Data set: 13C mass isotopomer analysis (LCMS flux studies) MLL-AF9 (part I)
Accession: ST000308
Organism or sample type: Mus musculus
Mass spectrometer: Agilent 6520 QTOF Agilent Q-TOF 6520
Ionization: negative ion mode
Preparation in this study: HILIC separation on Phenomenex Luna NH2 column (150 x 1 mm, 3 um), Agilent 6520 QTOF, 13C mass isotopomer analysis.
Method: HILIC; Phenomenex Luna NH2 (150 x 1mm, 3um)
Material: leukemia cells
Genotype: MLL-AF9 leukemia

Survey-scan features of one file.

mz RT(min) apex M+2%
637.333 26.62 1.2e3 -
755.371 26.64 2.8e3 46
505.270 26.64 2.1e3 -
838.418 26.64 1.8e3 -
530.297 26.64 1.7e3 -
871.424 26.64 1.7e3 -
875.402 26.64 1.7e3 -
947.434 26.64 1.6e3 -
646.310 26.64 1.5e3 -
789.356 26.64 1.5e3 -
949.436 26.64 1.3e3 -
933.427 26.64 1.2e3 -
517.268 26.65 2.5e3 -
771.370 26.65 1.7e3 -
683.326 26.65 1.5e3 -
857.417 26.65 1.3e3 -
501.264 26.67 3.7e3 -
754.371 26.67 1.5e3 -
401.197 26.67 1.3e3 -
473.258 26.67 1.3e3 -
417.185 26.67 1.2e3 -
351.230 26.69 2.3e3 -
947.442 26.69 1.5e3 -
515.283 26.70 3.9e3 -
315.254 26.70 2.6e3 -
929.432 26.70 2.5e3 77
635.345 26.70 1.8e3 -
504.273 26.70 1.5e3 -
845.404 26.70 1.4e3 -
273.152 26.72 4.9e3 -
529.286 26.72 3.3e3 -
499.275 26.72 2.1e3 -
727.357 26.72 1.7e3 -
121.036 26.72 1.5e3 -
199.169 26.72 1.3e3 -
997.013 26.72 1.2e3 -
753.376 26.74 3.0e3 -
1028.341 26.74 2.1e3 -
380.976 26.74 2.1e3 -
513.662 26.74 1.9e3 -
690.348 26.74 1.9e3 -
965.430 26.74 1.4e3 -
195.810 26.75 2.6e3 -
791.356 26.75 1.7e3 -
620.301 26.75 1.4e3 -
501.663 26.77 2.2e3 -
531.285 26.77 2.0e3 -
328.033 26.77 1.8e3 -
514.290 26.77 1.7e3 -
903.427 26.77 1.3e3 -
513.294 26.79 3.7e3 -
1030.354 26.79 3.6e3 -
517.269 26.79 2.6e3 -
1004.340 26.79 2.1e3 -
725.350 26.79 1.4e3 -
515.279 26.80 4.1e3 -
514.670 26.80 3.3e3 -
430.984 26.80 2.1e3 -
494.967 26.80 1.7e3 -
967.415 26.80 1.2e3 -
455.133 26.82 3.9e3 45
662.356 26.82 1.5e3 -
847.388 26.82 1.3e3 -
564.116 26.84 3.8e3 -
679.217 26.84 2.1e3 -
349.078 26.84 1.5e3 -
530.291 26.84 1.4e3 -
754.374 26.84 1.3e3 -
723.361 26.84 1.2e3 -
489.273 26.85 3.2e3 -
393.031 26.85 3.1e3 -
363.052 26.85 2.5e3 -
562.121 26.85 1.9e3 -
429.006 26.85 1.6e3 -
227.200 26.87 3.5e3 -
663.344 26.87 3.4e3 -
197.807 26.87 2.6e3 -
474.235 26.87 1.7e3 -
545.290 26.87 1.5e3 -
683.337 26.87 1.3e3 -
680.327 26.87 1.3e3 -
353.013 26.89 3.3e3 52
267.170 26.89 2.7e3 -
446.022 26.89 2.2e3 -
303.147 26.89 2.0e3 -
635.355 26.89 1.9e3 -
347.094 26.90 2.2e3 -
417.184 26.90 1.6e3 -
253.217 26.90 1.5e3 -
671.329 26.90 1.2e3 -
470.253 26.92 4.9e3 -
241.216 26.92 3.5e3 -
472.248 26.92 3.0e3 -
488.270 26.92 2.3e3 -
403.048 26.92 1.9e3 -
358.155 26.92 1.9e3 -
279.232 26.92 1.8e3 -
504.267 26.92 1.6e3 -
594.965 26.92 1.4e3 -
847.395 26.92 1.2e3 -
503.272 26.94 4.6e3 -
458.223 26.94 2.7e3 -
401.194 26.94 1.7e3 -
183.011 26.94 1.5e3 -
490.269 26.94 1.4e3 -
324.069 26.94 1.4e3 -
486.249 26.95 2.9e3 -
693.346 26.95 1.4e3 -
422.107 26.97 1.5e3 -
620.292 26.97 1.3e3 -
374.141 26.97 1.2e3 -
331.103 26.99 2.3e3 -
545.284 26.99 1.9e3 -
530.288 26.99 1.4e3 -
644.960 26.99 1.3e3 -
474.231 27.00 1.6e3 -
431.177 27.00 1.4e3 -
293.176 27.02 3.5e3 -
260.917 27.02 2.8e3 -
388.130 27.02 2.5e3 -
499.280 27.02 2.5e3 -
274.051 27.02 2.3e3 -
415.177 27.02 1.8e3 -
403.185 27.02 1.4e3 -
500.268 27.02 1.4e3 -
678.331 27.02 1.3e3 -
328.166 27.02 1.3e3 -
419.200 27.02 1.3e3 -
249.160 27.04 3.8e3 -
460.227 27.04 2.0e3 -
330.080 27.04 1.8e3 -
530.298 27.04 1.4e3 -
195.032 27.04 1.4e3 -
261.056 27.04 1.3e3 -
502.256 27.05 2.3e3 -
449.033 27.05 2.0e3 -
289.077 27.05 1.8e3 -
317.094 27.05 1.4e3 -
272.152 27.05 1.4e3 -
427.049 27.05 1.4e3 -
694.955 27.05 1.3e3 -
331.917 27.05 1.3e3 -
271.156 27.07 3.7e3 -
425.056 27.07 3.3e3 -
269.246 27.07 2.6e3 -
288.093 27.07 2.3e3 -
307.192 27.07 2.0e3 -
273.154 27.07 1.6e3 -
497.282 27.07 1.5e3 -
315.111 27.07 1.4e3 -
397.079 27.09 3.6e3 -
463.032 27.09 3.0e3 -
531.279 27.09 1.8e3 -
420.087 27.09 1.7e3 -
477.057 27.09 1.6e3 -
397.011 27.09 1.6e3 -
615.169 27.09 1.2e3 -
420.091 27.10 1.5e3 -
421.077 27.10 1.3e3 -
650.143 27.12 2.1e3 -
482.249 27.12 1.6e3 -
372.134 27.12 1.5e3 -
514.286 27.12 1.4e3 -
329.919 27.14 1.3e3 -
516.270 27.15 1.7e3 -
650.134 27.17 1.8e3 -
513.068 27.19 3.2e3 67
325.185 27.19 2.8e3 -
499.272 27.19 1.6e3 -
587.106 27.20 2.6e3 -
559.177 27.20 1.6e3 -
284.265 27.20 1.5e3 -
483.134 27.22 3.6e3 -
371.084 27.22 1.7e3 -
651.197 27.22 1.5e3 -
461.042 27.24 1.8e3 -
423.090 27.24 1.5e3 -
456.233 27.24 1.4e3 -
387.061 27.25 4.8e3 -
349.089 27.25 2.2e3 -
942.518 27.25 1.7e3 -
482.754 27.25 1.5e3 -
649.207 27.27 2.2e3 -
446.221 27.29 1.7e3 -
488.273 27.29 1.4e3 -
515.271 27.30 2.8e3 -
469.129 27.30 2.1e3 -
484.135 27.30 2.0e3 -
623.086 27.30 1.8e3 66
471.104 27.30 1.6e3 -
941.515 27.32 3.2e3 -
343.085 27.32 2.9e3 -
482.250 27.32 2.8e3 -
569.095 27.32 2.6e3 -
537.041 27.32 2.2e3 -
493.104 27.32 1.5e3 -
497.060 27.32 1.2e3 -
599.098 27.34 2.4e3 -
1000.016 27.34 1.2e3 -
979.517 27.34 1.2e3 -
546.105 27.35 3.7e3 -
525.130 27.37 4.4e3 -
958.250 27.37 2.1e3 -
958.514 27.37 2.0e3 -
483.257 27.37 1.8e3 -
978.515 27.37 1.7e3 -
635.346 27.37 1.7e3 -
526.140 27.37 1.6e3 -
957.996 27.39 4.1e3 -
897.284 27.42 4.0e3 40
957.250 27.42 3.1e3 -
959.254 27.42 1.4e3 -
401.195 27.42 1.2e3 -
965.513 27.44 4.1e3 -
451.160 27.44 3.4e3 -
957.511 27.44 2.9e3 -
793.311 27.44 1.7e3 -
452.159 27.44 1.6e3 -
345.075 27.45 3.3e3 -
916.503 27.45 2.4e3 -
425.057 27.45 2.0e3 -
889.487 27.45 1.6e3 -
289.062 27.47 1.8e3 -
427.046 27.47 1.2e3 -
176.044 27.49 1.3e3 -
134.894 27.50 2.4e3 -
458.242 27.52 2.3e3 -
529.284 27.54 1.9e3 -
457.746 27.54 1.5e3 -
622.110 27.55 1.6e3 -
422.111 27.55 1.3e3 -
915.500 27.57 4.4e3 -
607.055 27.57 4.0e3 66
619.129 27.57 3.1e3 -
917.510 27.57 2.0e3 -
601.114 27.57 1.8e3 -
421.099 27.57 1.5e3 -
504.097 27.57 1.5e3 -
372.134 27.57 1.5e3 -
249.974 27.57 1.2e3 -
345.085 27.59 4.4e3 -
617.120 27.59 3.9e3 -
621.118 27.59 2.8e3 -
714.062 27.59 2.1e3 -
663.461 27.59 1.9e3 -
845.484 27.59 1.3e3 -
969.543 27.59 1.3e3 -
789.537 27.60 4.4e3 -
419.083 27.60 4.0e3 -
623.101 27.60 2.7e3 -
400.053 27.60 2.4e3 -
423.094 27.60 2.4e3 -
458.237 27.60 2.1e3 -
762.520 27.60 1.8e3 -
422.106 27.60 1.4e3 -
405.029 27.60 1.3e3 -
259.920 27.62 2.7e3 -
618.122 27.62 2.7e3 -
289.061 27.62 2.1e3 -
276.931 27.62 2.1e3 -
389.119 27.62 1.4e3 -
731.089 27.62 1.4e3 -
210.931 27.62 1.3e3 -
457.244 27.64 3.7e3 -
713.063 27.64 3.3e3 -
543.117 27.64 2.6e3 -
663.469 27.64 1.5e3 -
195.032 27.64 1.4e3 -
468.131 27.64 1.4e3 -
753.448 27.64 1.2e3 -
330.918 27.65 4.7e3 -
695.462 27.65 1.8e3 -
620.131 27.65 1.3e3 -
664.321 27.65 1.3e3 -
257.923 27.67 3.7e3 -
650.473 27.67 2.4e3 -
306.074 27.67 1.7e3 -
329.146 27.67 1.2e3 -
211.078 27.69 3.1e3 -
751.459 27.69 2.6e3 -
423.092 27.69 2.3e3 -
597.102 27.69 1.7e3 -
306.076 27.69 1.6e3 -
431.178 27.69 1.3e3 -
415.182 27.69 1.2e3 -
434.137 27.70 3.5e3 -
274.050 27.70 2.3e3 -
273.153 27.70 1.6e3 -
435.133 27.70 1.5e3 -
461.030 27.70 1.2e3 -
846.492 27.72 1.5e3 -
671.138 27.74 3.2e3 -
543.125 27.74 2.6e3 -
959.014 27.74 2.1e3 -
473.096 27.74 2.0e3 -
979.522 27.74 1.3e3 -
613.158 27.75 4.5e3 37
271.156 27.75 3.6e3 -
272.150 27.75 1.5e3 -
753.460 27.75 1.3e3 -
347.089 27.77 1.5e3 -
445.227 27.79 3.0e3 -
844.489 27.80 2.6e3 -
343.086 27.80 2.2e3 -
457.745 27.80 1.4e3 -
483.256 27.80 1.3e3 -
580.098 27.82 3.6e3 -
619.122 27.82 2.4e3 -
483.141 27.82 1.5e3 -
663.341 27.82 1.3e3 -
959.520 27.84 1.7e3 -
529.283 27.84 1.6e3 -
651.472 27.84 1.5e3 -
945.530 27.84 1.5e3 -
372.129 27.84 1.2e3 -
715.509 27.85 4.7e3 -
747.529 27.85 1.6e3 -
752.469 27.85 1.4e3 -
248.041 27.85 1.2e3 -
331.101 27.87 1.9e3 -
847.628 27.87 1.8e3 -
458.240 27.87 1.7e3 -
171.136 27.87 1.7e3 -
711.462 27.87 1.3e3 -
587.105 27.87 1.2e3 -
763.172 27.89 3.2e3 33
545.121 27.89 2.0e3 -
585.107 27.89 1.5e3 -
775.525 27.89 1.5e3 -
347.083 27.89 1.5e3 -
249.160 27.89 1.2e3 -
844.500 27.90 2.4e3 -
726.447 27.90 2.1e3 -
329.090 27.90 2.0e3 -
525.111 27.90 1.9e3 -
851.138 27.90 1.7e3 -
581.087 27.92 4.6e3 -
487.278 27.94 2.1e3 -
437.267 27.94 2.0e3 -
265.144 27.94 1.8e3 -
887.550 27.94 1.3e3 -
289.059 27.95 2.3e3 -
716.513 27.95 1.7e3 -
790.545 27.95 1.7e3 -
248.044 27.95 1.3e3 -
281.247 27.95 1.3e3 -
531.085 27.97 1.6e3 -
712.226 27.97 1.2e3 -
789.081 27.99 2.7e3 -
673.125 27.99 2.0e3 -
249.973 27.99 1.4e3 -
788.082 28.00 2.2e3 -
276.933 28.00 2.0e3 -
482.251 28.00 1.5e3 -
306.078 28.00 1.3e3 -
745.157 28.00 1.2e3 -
541.163 28.02 4.7e3 -
581.100 28.02 4.0e3 -
730.114 28.02 3.8e3 25
725.471 28.02 3.5e3 -
463.141 28.02 1.8e3 -
459.018 28.02 1.6e3 -
997.013 28.02 1.5e3 -
662.219 28.02 1.5e3 -
753.461 28.04 1.4e3 -
458.236 28.04 1.3e3 -
846.500 28.04 1.3e3 -
683.444 28.04 1.2e3 -
525.101 28.05 2.4e3 -
546.129 28.05 1.5e3 -
529.079 28.07 2.9e3 -
744.165 28.07 1.9e3 -
271.097 28.07 1.6e3 -
791.174 28.09 2.8e3 102
331.105 28.09 1.8e3 -
372.134 28.09 1.2e3 -
271.101 28.10 2.2e3 -
824.547 28.10 1.5e3 -
849.641 28.10 1.5e3 -
576.493 28.10 1.4e3 -
853.136 28.12 1.5e3 -
467.132 28.14 2.2e3 -
479.175 28.14 1.3e3 -
852.142 28.14 1.2e3 -
794.182 28.17 2.0e3 -
347.088 28.17 1.9e3 -
272.147 28.17 1.3e3 -
248.042 28.17 1.2e3 -
913.574 28.19 2.0e3 -
289.063 28.19 2.0e3 -
910.146 28.19 1.2e3 -
712.219 28.22 2.5e3 -
654.105 28.22 1.2e3 -
741.526 28.24 3.4e3 -
195.031 28.24 1.4e3 -
260.918 28.25 1.9e3 -
422.104 28.25 1.3e3 -
265.147 28.27 2.0e3 -
684.604 28.27 1.4e3 -
272.152 28.27 1.4e3 -
